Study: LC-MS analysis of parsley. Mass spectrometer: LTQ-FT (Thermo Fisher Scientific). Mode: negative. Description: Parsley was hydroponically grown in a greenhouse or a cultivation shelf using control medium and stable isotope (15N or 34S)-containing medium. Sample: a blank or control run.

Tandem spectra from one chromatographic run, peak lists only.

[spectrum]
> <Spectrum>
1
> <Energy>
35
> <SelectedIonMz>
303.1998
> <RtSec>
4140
Ion m/z   Rel. Int.
285.2125  100

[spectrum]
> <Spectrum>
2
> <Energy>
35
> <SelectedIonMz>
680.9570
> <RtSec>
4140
Ion m/z   Rel. Int.
249.2818  39
273.2963  22
280.2356  15
281.2034  53
331.0951  58
350.3457  18
375.3577  22
380.8247  51
410.9777  24
431.0159  51
471.7097  15
480.8713  29
482.0657  30
506.5797  31
510.3666  54
552.9480  23
576.5330  26
580.5219  15
616.3590  32
620.2570  29
634.1376  95
635.1083  21
636.7358  36
639.9566  27
645.2009  64
657.1871  100
662.3743  26
663.3437  44

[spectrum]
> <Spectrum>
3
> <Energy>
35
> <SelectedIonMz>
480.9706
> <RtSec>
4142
Ion m/z   Rel. Int.
152.9554  14
166.8116  17
168.9903  46
245.1448  20
268.1409  16
281.0417  100
284.9261  16
309.1419  14
331.0951  59
337.1509  9
367.2749  16
403.4798  24
408.3781  10
412.2794  9
413.0962  22
417.2561  10
434.2361  48
435.2502  45
435.8939  11
437.4706  50
438.2098  12
439.7434  14
442.0602  16
445.2248  30
447.1474  14
461.1888  25
463.1570  97
464.8824  12

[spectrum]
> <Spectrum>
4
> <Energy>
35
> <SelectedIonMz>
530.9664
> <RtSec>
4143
Ion m/z   Rel. Int.
219.0413  53
249.2347  10
281.0917  100
295.9289  9
307.8274  9
322.2997  11
331.0701  77
331.9056  20
358.0989  11
381.0647  25
409.9819  14
412.4871  9
437.4370  13
450.4811  14
456.4348  28
466.4824  10
467.5336  11
470.7016  24
471.3178  11
472.3191  30
484.0920  26
486.2004  17
492.8789  15
494.1410  38
503.0666  16
511.1013  9
511.9103  11
513.8057  15

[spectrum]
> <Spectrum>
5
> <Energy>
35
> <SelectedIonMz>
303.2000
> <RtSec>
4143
Ion m/z   Rel. Int.
285.3073  100

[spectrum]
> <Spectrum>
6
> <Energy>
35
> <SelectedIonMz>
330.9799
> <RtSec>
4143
Ion m/z   Rel. Int.
184.8864  6
186.9530  3
194.9075  4
251.3047  4
269.2179  9
285.0302  4
286.0576  8
287.1762  16
294.3347  6
295.3055  4
311.2086  3
313.2813  100

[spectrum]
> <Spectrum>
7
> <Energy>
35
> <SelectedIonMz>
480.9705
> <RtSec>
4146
Ion m/z   Rel. Int.
168.9510  74
218.9543  23
235.2539  14
242.1041  19
244.9285  12
280.9805  90
312.0269  14
327.1992  12
331.0222  100
338.0817  21
339.2033  15
345.2236  24
387.0583  16
393.1405  22
417.1505  21
418.3257  22
420.0706  17
434.1487  17
435.3713  48
437.2487  30
441.0727  16
451.8047  40
461.3004  25
462.3015  90
463.3441  44
464.7151  13
477.9066  14
479.3464  13

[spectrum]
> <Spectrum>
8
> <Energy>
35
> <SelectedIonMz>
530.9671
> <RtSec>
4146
Ion m/z   Rel. Int.
198.0294  12
218.9112  22
269.0046  67
280.7887  92
300.9482  38
316.0659  15
330.9829  81
381.3146  16
394.8600  17
403.2271  12
411.7935  17
415.1401  63
417.4053  36
427.0585  15
434.0510  54
450.9833  14
456.4316  19
462.8674  44
470.9615  12
473.2085  41
485.1325  42
486.4478  36
487.3922  21
496.1089  17
509.3192  12
512.1717  85
513.2105  100
521.5726  18

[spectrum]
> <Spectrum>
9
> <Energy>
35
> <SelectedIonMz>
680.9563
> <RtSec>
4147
Ion m/z   Rel. Int.
265.2124  11
268.8900  28
281.0270  87
282.7055  37
317.9110  34
351.1655  18
381.0668  54
421.2984  20
431.1452  28
441.1544  31
445.2373  39
479.2896  33
481.2456  97
521.3921  28
530.9568  24
563.1259  22
595.6945  33
601.5552  31
623.7097  14
634.4224  74
635.3387  16
637.1888  19
645.7817  35
652.6208  14
662.7752  100
665.0617  36

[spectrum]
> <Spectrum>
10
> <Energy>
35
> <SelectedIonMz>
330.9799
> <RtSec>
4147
Ion m/z   Rel. Int.
114.9511  2
234.8396  2
269.2232  3
271.1075  6
272.9518  2
285.1636  3
287.1433  5
288.9572  3
295.1798  4
313.1886  100
315.3239  5

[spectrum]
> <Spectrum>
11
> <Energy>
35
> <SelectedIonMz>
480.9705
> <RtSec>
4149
Ion m/z   Rel. Int.
169.0956  55
218.9774  27
245.0667  23
259.0676  10
281.0910  100
325.3982  6
326.8505  9
331.0598  75
332.1813  5
345.1759  33
352.1912  6
357.1931  5
369.1293  7
379.1447  8
381.3679  17
413.3987  12
419.4605  27
420.4041  18
435.2042  25
436.0829  8
437.1986  15
438.1477  5
444.4033  10
445.3453  57
460.9501  26
462.3943  20
463.4127  72
471.9820  12

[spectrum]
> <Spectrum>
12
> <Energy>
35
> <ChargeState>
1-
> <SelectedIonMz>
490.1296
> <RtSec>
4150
Ion m/z   Rel. Int.
152.0524  2
402.4057  2
431.9925  6
444.2301  15
446.4528  3
454.1827  100

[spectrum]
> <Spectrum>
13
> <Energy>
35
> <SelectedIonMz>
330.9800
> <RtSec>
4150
Ion m/z   Rel. Int.
234.9650  6
242.9633  3
247.2032  2
257.2968  4
267.1900  3
268.2812  8
268.9943  4
286.2863  4
287.0129  5
294.1384  5
302.1013  5
309.9651  3
311.3121  4
312.2369  12
313.3126  100
314.2006  2

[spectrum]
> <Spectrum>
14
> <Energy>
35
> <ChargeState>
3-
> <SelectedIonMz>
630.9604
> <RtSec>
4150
Ion m/z   Rel. Int.
273.2880  18
311.5347  27
319.1509  15
339.3943  23
369.0503  20
381.2012  100
387.3348  27
403.1774  33
426.0665  17
431.1212  71
439.0204  8
456.1028  31
481.0499  35
483.3218  19
490.7757  14
525.9269  23
531.0911  12
535.1197  7
538.9316  13
550.2748  11
552.5671  23
558.6977  17
562.4373  23
569.2247  10
584.2024  26
587.1155  43
610.8477  29
613.3583  35

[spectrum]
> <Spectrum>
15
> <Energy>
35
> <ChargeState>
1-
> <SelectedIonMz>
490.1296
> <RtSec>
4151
Ion m/z   Rel. Int.
289.8685  3
293.2281  3
343.0544  4
351.3668  2
407.1811  2
427.1366  2
433.0984  3
445.3127  52
446.2654  28
448.3889  6
454.2419  51
456.1476  100
473.4725  2
474.3609  6

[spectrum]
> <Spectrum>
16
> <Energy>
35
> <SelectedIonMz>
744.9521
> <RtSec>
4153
Ion m/z   Rel. Int.
252.8141  3
277.3070  8
280.2722  17
414.1550  13
415.3848  2
488.4014  3
507.2828  53
508.3819  81
509.4217  3
616.9566  3
656.8948  2
681.1302  100
682.5313  4
698.9769  3
699.6753  3
709.4932  3
724.7123  6
726.5223  6

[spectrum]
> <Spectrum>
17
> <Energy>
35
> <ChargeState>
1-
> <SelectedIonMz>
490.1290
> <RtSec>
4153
Ion m/z   Rel. Int.
282.9669  2
393.7838  4
401.7281  2
434.3300  2
443.3475  23
444.3066  13
454.1596  100
471.2331  2
472.1923  2
479.4246  2
480.5759  3

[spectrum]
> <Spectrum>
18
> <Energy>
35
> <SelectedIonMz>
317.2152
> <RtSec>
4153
Ion m/z   Rel. Int.
255.2560  2
270.9425  4
299.2458  100
301.2263  6

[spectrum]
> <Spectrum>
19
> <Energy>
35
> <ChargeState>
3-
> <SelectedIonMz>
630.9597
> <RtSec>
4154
Ion m/z   Rel. Int.
223.2027  51
259.1416  24
281.2009  24
290.0640  34
318.9006  27
331.0114  62
346.3178  38
370.3734  48
418.2606  29
430.8841  57
445.6113  38
481.3133  30
488.4880  55
497.7576  94
558.9752  35
563.3451  34
567.1933  96
568.6247  27
569.5394  87
584.5182  93
586.8719  24
591.4708  100
593.2108  41
610.9847  32
612.5860  56
614.9058  35
633.5781  31
721.4066  71

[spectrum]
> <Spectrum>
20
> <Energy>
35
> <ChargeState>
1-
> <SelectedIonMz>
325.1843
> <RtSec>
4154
Ion m/z   Rel. Int.
170.0273  4
183.0188  70
184.0938  100
185.0693  32
186.1980  10
198.8219  8
226.0451  2
228.8290  3
240.8314  3
254.2983  2
261.2229  6
262.3220  5
281.1777  4
306.6789  9
307.3845  6
308.3489  21
309.3842  5

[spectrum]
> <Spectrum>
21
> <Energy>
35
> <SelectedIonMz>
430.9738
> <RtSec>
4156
Ion m/z   Rel. Int.
168.9968  61
182.1362  11
215.2108  10
231.0135  21
281.0508  54
283.2645  20
298.2750  13
301.3389  29
331.0069  12
341.1404  13
344.2848  30
363.2433  12
368.1469  14
369.1682  13
371.0578  14
373.4063  22
383.4523  16
384.4159  42
385.3374  39
386.0792  24
387.0835  44
391.9812  25
394.0812  18
395.3300  28
401.3454  24
403.4460  10
412.3078  92
413.2208  100

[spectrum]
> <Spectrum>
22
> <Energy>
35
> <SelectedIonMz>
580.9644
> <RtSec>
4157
Ion m/z   Rel. Int.
219.2430  21
221.9977  35
281.1465  82
318.9003  70
331.1462  89
332.4077  21
343.0845  29
381.1072  100
392.7228  16
417.3216  31
431.0709  21
447.1098  24
455.3856  23
483.8087  20
488.1100  15
489.9052  24
500.5367  27
512.0345  18
521.0991  15
527.3246  12
531.2521  59
534.6901  69
536.2115  71
541.3388  18
548.2692  24
553.6257  31
561.0844  18
562.9517  85

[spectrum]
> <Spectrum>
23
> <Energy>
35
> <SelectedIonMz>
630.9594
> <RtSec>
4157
Ion m/z   Rel. Int.
194.1987  62
281.2060  23
331.1066  31
355.4396  55
380.9376  42
417.2120  16
426.1968  36
431.2820  54
452.7539  23
462.0191  75
473.1550  16
478.5507  31
496.2800  37
516.3903  53
528.3318  16
540.3420  39
542.4036  51
556.1951  30
562.0212  35
566.2427  51
571.2789  25
583.4042  60
584.3643  50
586.2018  69
594.9781  28
610.8069  69
612.5969  100
621.8051  17

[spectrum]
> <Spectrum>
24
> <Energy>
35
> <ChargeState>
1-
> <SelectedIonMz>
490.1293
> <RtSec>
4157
Ion m/z   Rel. Int.
221.1512  2
283.8189  2
430.3459  4
443.3389  7
444.2716  6
445.2034  3
446.3447  2
452.1607  2
454.1723  100
455.2420  2
471.2681  7
472.1079  4
474.4802  3

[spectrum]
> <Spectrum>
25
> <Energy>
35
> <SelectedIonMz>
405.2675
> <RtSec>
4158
Ion m/z   Rel. Int.
145.0588  3
171.0514  3
180.9799  9
230.0818  5
233.0184  11
235.0665  3
249.2189  3
280.9571  7
293.1876  14
310.1892  5
315.3701  18
319.0385  10
329.1199  4
340.8728  3
345.0859  13
347.3782  3
347.9908  6
355.2259  6
357.1945  3
359.0808  80
360.0157  16
360.7227  3
361.4253  3
362.6558  13
367.0794  2
370.2348  16
387.2229  100
387.9067  3

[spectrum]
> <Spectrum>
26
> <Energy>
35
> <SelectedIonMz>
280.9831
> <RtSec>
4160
Ion m/z   Rel. Int.
114.9818  2
179.1615  9
195.0962  2
195.8077  6
201.1282  3
219.1089  17
221.0176  15
233.0617  4
235.1077  11
236.9935  100
238.8439  3
249.2930  4
250.9976  15
252.2700  9
252.9977  3
255.2935  5
262.2335  16
263.1367  79
265.2054  92
277.0998  2

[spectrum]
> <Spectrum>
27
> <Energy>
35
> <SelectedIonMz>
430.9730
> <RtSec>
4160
Ion m/z   Rel. Int.
168.9838  83
213.1545  27
218.9415  12
231.1384  44
244.0253  12
265.1950  11
281.0222  100
282.8331  32
290.2483  12
297.1959  14
299.0891  22
317.1570  16
356.2139  20
359.2638  18
365.0228  17
367.3493  11
371.3675  34
376.2056  13
385.0125  48
386.3650  59
387.1693  60
390.2657  16
394.2107  18
402.7572  14
410.3134  13
412.0836  79
413.0493  33
415.1531  31

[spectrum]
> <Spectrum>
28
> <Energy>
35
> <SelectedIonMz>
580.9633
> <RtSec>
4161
Ion m/z   Rel. Int.
203.9485  14
219.1383  35
281.0318  58
297.0719  16
324.1896  13
330.9384  42
381.0399  100
393.8232  11
417.1124  11
428.9106  8
431.3116  28
434.2558  44
457.0276  9
475.0792  22
484.1489  24
485.2742  20
488.2696  14
492.2615  8
512.2136  17
518.3580  19
519.0087  13
534.4517  21
536.3751  16
545.1389  17
553.0388  12
561.0630  33
562.5243  17
563.5515  8

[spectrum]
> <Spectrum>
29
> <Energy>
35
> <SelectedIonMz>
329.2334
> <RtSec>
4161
Ion m/z   Rel. Int.
101.0979  3
111.0717  5
171.0012  6
177.0763  6
193.1448  5
195.1626  6
200.2152  3
201.1523  5
211.2314  7
212.1501  2
213.1755  11
219.1497  4
227.1595  13
249.1734  11
251.2052  4
265.1845  8
269.2560  8
271.2431  11
283.0716  6
285.2109  27
286.0472  6
299.2482  5
301.0075  2
309.0879  10
310.0851  3
311.2774  100
313.2811  5
324.9956  2

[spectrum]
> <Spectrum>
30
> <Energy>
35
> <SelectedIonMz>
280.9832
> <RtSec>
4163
Ion m/z   Rel. Int.
103.0586  3
138.8907  8
153.1683  4
165.0649  4
178.8932  5
194.9606  3
201.0102  2
207.1730  4
211.1833  4
212.9904  7
221.1484  5
222.9688  7
234.9407  8
237.1989  48
244.9825  6
250.9424  5
253.0676  7
260.8503  11
263.0995  100
265.1591  75

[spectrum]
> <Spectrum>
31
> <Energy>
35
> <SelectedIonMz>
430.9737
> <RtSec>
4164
Ion m/z   Rel. Int.
146.0705  12
168.9642  62
171.0117  11
176.8758  11
179.0157  21
213.0523  14
225.2564  19
260.7654  17
269.0465  22
280.9821  92
298.2634  23
329.3276  21
331.2594  11
362.8800  18
372.7119  15
373.3367  14
383.4403  15
384.9692  96
386.0831  18
386.7144  15
392.3181  27
394.2981  36
403.1398  34
404.1584  43
412.3034  76
413.2503  100
415.1752  28
416.4741  27

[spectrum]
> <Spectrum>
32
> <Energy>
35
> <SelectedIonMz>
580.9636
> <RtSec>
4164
Ion m/z   Rel. Int.
203.9432  27
221.9822  40
273.1917  36
280.8480  100
292.1872  14
331.0888  68
333.2675  14
358.1453  20
359.1240  14
364.0477  43
365.1157  15
377.3048  21
381.2482  57
431.1533  15
434.1725  23
461.5086  36
485.2315  24
489.8935  18
495.0404  34
501.6116  32
513.3203  39
517.5917  26
535.9641  32
539.9620  19
542.2911  31
561.2182  25
562.5735  65
571.4351  71

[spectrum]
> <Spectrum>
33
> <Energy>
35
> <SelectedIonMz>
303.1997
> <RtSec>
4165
Ion m/z   Rel. Int.
285.2473  100

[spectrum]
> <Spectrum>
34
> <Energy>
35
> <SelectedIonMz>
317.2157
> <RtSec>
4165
Ion m/z   Rel. Int.
270.9182  5
273.1806  5
299.2307  100

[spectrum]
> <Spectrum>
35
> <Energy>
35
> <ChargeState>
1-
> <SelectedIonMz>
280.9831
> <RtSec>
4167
Ion m/z   Rel. Int.
138.9910  3
161.0235  10
167.1952  4
181.0288  2
194.2051  2
205.1841  4
221.0485  2
232.9051  12
236.2696  5
237.2210  76
239.1359  7
241.2787  2
252.2141  19
260.9504  6
263.0413  100
265.1299  83

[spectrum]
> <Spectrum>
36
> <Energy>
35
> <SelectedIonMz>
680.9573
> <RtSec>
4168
Ion m/z   Rel. Int.
219.0498  39
269.0630  17
330.0897  13
331.1985  19
381.2010  12
382.9905  25
473.4460  15
480.9109  28
491.3380  29
503.2003  12
531.2432  24
588.9106  29
598.6063  15
600.4363  40
602.7504  100
617.7332  14
623.8121  16
633.0932  26
634.9310  50
636.0071  39
643.9521  29
645.1231  12
651.1253  39
661.3908  25
662.5571  88
663.2419  51
671.7292  49
676.4969  39

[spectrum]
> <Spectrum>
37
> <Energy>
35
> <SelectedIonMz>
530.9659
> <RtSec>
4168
Ion m/z   Rel. Int.
169.0357  100
254.0373  25
268.9089  57
299.0337  18
313.0631  22
319.1749  24
331.2072  33
357.3139  20
360.2006  44
380.2417  17
381.0505  16
403.2307  24
424.2820  20
434.1805  41
441.1989  16
442.0203  31
458.3204  36
468.3120  36
473.2973  27
483.9083  28
485.8721  21
487.5023  19
490.9045  61
510.9103  16
512.2576  35
513.3186  28
515.3091  44
521.0661  25

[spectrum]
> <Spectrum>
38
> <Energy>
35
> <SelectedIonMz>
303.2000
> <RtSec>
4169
Ion m/z   Rel. Int.
285.1952  100
287.2928  4

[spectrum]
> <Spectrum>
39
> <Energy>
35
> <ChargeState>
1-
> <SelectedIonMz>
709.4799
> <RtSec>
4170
Ion m/z   Rel. Int.
279.2124  100
280.3038  46
444.1024  2
447.6810  2
501.3040  3
514.9853  2
615.9324  3
621.8284  2
625.7290  3
646.4781  7
664.4291  3
665.9562  2
667.1292  2
674.4638  4
683.4138  2
691.8813  12
692.8907  6

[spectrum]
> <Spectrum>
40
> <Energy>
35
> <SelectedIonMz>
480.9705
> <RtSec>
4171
Ion m/z   Rel. Int.
152.9315  13
169.1288  20
219.1312  18
245.1775  30
253.2689  6
257.0730  32
281.1136  100
282.1577  28
314.3204  11
326.1644  7
331.1024  36
377.0656  9
379.0888  11
396.0309  6
417.4489  36
418.4715  8
419.2985  18
423.4742  12
428.3060  10
431.3247  6
434.0826  11
435.2387  56
441.2931  7
444.2071  11
445.3748  8
461.2921  18
462.2395  51
463.1966  41

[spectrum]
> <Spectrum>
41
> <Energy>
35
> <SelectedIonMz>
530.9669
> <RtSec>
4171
Ion m/z   Rel. Int.
232.1373  20
238.8481  16
249.2087  18
269.1005  44
280.9274  87
301.2798  34
331.1172  100
369.3353  18
379.1395  14
407.3231  13
415.5120  11
417.2007  11
427.2852  19
434.1270  89
440.4786  11
446.5375  11
457.3384  12
479.3572  34
480.0397  12
483.9553  24
485.1994  33
486.3521  71
487.3123  52
495.2720  31
496.1389  36
502.5465  11
512.4172  57
514.2379  15

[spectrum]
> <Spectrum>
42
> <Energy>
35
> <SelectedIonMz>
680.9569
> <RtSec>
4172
Ion m/z   Rel. Int.
218.9890  32
269.0526  13
313.2992  26
375.3130  30
381.0870  100
383.1290  19
409.3647  18
431.1595  90
441.4971  32
481.2715  14
509.9011  23
527.3769  24
538.5031  31
581.2785  25
591.0953  30
592.1708  20
594.9291  17
601.3561  18
619.2327  26
620.1262  16
627.2841  93
634.7134  74
635.9604  52
637.5596  21
638.1924  13
641.1010  30
650.3405  35
661.9103  25

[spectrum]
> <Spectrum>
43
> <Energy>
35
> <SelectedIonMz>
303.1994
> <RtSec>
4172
Ion m/z   Rel. Int.
285.1802  100
287.3071  2

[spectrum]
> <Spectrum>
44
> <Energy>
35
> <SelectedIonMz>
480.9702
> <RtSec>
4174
Ion m/z   Rel. Int.
153.0014  16
165.0830  11
168.8528  19
212.8875  24
219.1282  39
230.1317  10
245.0989  18
280.9324  75
282.2042  11
325.0545  10
331.0713  90
364.1332  15
375.3740  13
383.2330  12
391.1965  23
413.1502  11
417.0916  14
419.4834  18
421.2736  9
423.7038  11
425.2297  8
435.0003  100
437.2444  22
439.4850  7
444.3705  35
445.1397  44
461.7590  30
463.2274  58

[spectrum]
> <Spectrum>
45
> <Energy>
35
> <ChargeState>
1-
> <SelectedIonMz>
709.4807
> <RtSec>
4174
Ion m/z   Rel. Int.
279.1743  100
280.3175  35
428.4451  3
447.3044  3
448.3899  12
473.2911  3
595.7547  10
611.7787  4
624.3957  4
625.9437  3
638.3898  2
648.8150  4
649.9602  8
663.7374  6
664.5864  5
672.2324  2
688.2169  3

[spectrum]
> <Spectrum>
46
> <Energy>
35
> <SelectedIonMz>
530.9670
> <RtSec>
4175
Ion m/z   Rel. Int.
199.0801  32
256.0778  18
269.0194  43
280.8414  42
295.3503  27
330.9977  100
337.1929  34
349.2610  27
381.0693  20
434.3668  20
435.2224  22
440.0444  28
440.8760  39
442.7003  21
446.4462  23
449.2302  34
462.0638  23
462.8555  19
484.7695  55
486.4236  38
487.3793  57
489.2430  38
491.2598  20
494.2802  19
501.1804  87
511.3710  51
512.6224  29
513.4280  85

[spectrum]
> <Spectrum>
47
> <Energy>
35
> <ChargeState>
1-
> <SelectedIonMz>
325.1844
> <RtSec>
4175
Ion m/z   Rel. Int.
170.2028  3
171.0478  2
182.9962  66
183.9353  100
185.0511  38
186.1185  13
198.1165  3
199.1237  5
263.3043  4
268.0725  3
281.0906  3
282.1347  5
283.0546  2
308.3745  12
311.0414  4
325.1832  27

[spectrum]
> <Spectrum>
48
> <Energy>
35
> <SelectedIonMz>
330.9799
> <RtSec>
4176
Ion m/z   Rel. Int.
180.9223  3
234.9805  4
267.1479  3
284.2578  4
285.1635  8
286.0730  4
287.2023  7
295.2245  4
302.3244  3
312.3396  14
313.3144  100
316.2179  3

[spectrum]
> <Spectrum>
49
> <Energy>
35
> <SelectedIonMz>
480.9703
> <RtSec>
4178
Ion m/z   Rel. Int.
137.1718  13
169.1517  60
218.9762  42
227.0850  20
230.9734  11
233.0827  16
245.1652  100
266.9504  11
277.2496  13
281.3251  41
331.0375  68
341.1868  21
377.2840  12
390.9840  12
402.1733  10
407.2883  15
421.2989  54
423.1189  16
424.8213  9
435.3592  15
436.1361  29
436.9864  16
445.2116  66
449.2454  27
451.7325  18
462.5035  52
463.3690  65
472.4013  10

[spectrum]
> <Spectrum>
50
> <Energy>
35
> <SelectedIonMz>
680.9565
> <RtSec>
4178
Ion m/z   Rel. Int.
281.2415  40
323.2367  21
331.0375  100
350.1978  31
381.2509  35
431.3114  80
478.0115  25
479.3063  70
481.2875  38
546.1581  41
555.0885  31
562.4818  15
578.0853  17
607.0020  17
612.7401  38
618.4080  56
620.5718  21
623.1312  40
625.0106  33
634.4531  81
636.8151  74
637.5358  40
641.0869  42
646.3149  99
661.4414  19
662.8352  22
663.8287  21
665.8145  23

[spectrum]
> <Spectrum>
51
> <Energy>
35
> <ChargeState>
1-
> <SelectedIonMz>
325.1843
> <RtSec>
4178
Ion m/z   Rel. Int.
169.9084  4
182.9051  47
183.9939  100
185.0386  25
186.0467  11
197.1455  4
255.2659  4
261.2438  7
262.2622  7
281.1378  3
282.1787  3
299.1924  2
307.1698  9
308.1570  8
309.1660  3
309.9138  2
